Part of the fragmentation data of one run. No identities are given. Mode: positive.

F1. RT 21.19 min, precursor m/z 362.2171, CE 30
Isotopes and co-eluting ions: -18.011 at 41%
strong (>30%): 58.5021 60.2802 85.2009 88.1117 102.5439 173.6242 175.0001

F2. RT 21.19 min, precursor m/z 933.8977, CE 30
strong (>30%): 102.1274
medium (5-30%): 191.7771 477.9499 683.5217 699.5166 853.4709

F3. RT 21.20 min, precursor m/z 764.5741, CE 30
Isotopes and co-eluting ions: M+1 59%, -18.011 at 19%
strong (>30%): 102.1275
weak (<5%): 85.8796 638.9160 748.2538

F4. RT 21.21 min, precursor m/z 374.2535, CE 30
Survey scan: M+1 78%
strong (>30%): 87.0430 88.1120 102.1277 181.8166
medium (5-30%): 226.2846

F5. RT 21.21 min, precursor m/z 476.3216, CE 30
strong (>30%): 88.1121 102.1276
medium (5-30%): 51.2633 63.4866 235.6491 341.6419 375.1332

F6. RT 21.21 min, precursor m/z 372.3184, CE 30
strong (>30%): 62.9417 64.9375 69.0821 87.0442 88.1120 102.1276

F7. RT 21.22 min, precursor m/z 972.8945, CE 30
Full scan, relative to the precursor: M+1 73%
strong (>30%): 102.1275

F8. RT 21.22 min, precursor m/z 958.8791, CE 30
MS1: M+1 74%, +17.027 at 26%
strong (>30%): 131.1302

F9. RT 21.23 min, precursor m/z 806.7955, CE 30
strong (>30%): 88.1122 119.1872 225.5105 289.2988

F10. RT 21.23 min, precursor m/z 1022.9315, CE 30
strong (>30%): 326.3267 573.5399 633.1321 953.7651

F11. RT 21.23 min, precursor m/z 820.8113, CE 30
strong (>30%): 102.1285 267.1266

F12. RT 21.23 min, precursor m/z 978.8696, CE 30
strong (>30%): 125.1379 168.8680 199.0683 273.1021 349.0494 462.0168 659.5933 671.5727 730.0349 750.7855

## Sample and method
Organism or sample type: Caenorhabditis elegans
Acquired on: Thermo Orbitrap ID-X Tribrid
Study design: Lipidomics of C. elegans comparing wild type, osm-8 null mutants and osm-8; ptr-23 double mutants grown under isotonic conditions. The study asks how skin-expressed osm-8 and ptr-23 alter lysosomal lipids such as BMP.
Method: positive mode lipidomics, C18
Time: day 1 adult
Medium: NGM plates with OP50, 51 mM NaCl
Genotype: osm-8(dr170) mutant
Material: whole worms (day 1 adults)
Project: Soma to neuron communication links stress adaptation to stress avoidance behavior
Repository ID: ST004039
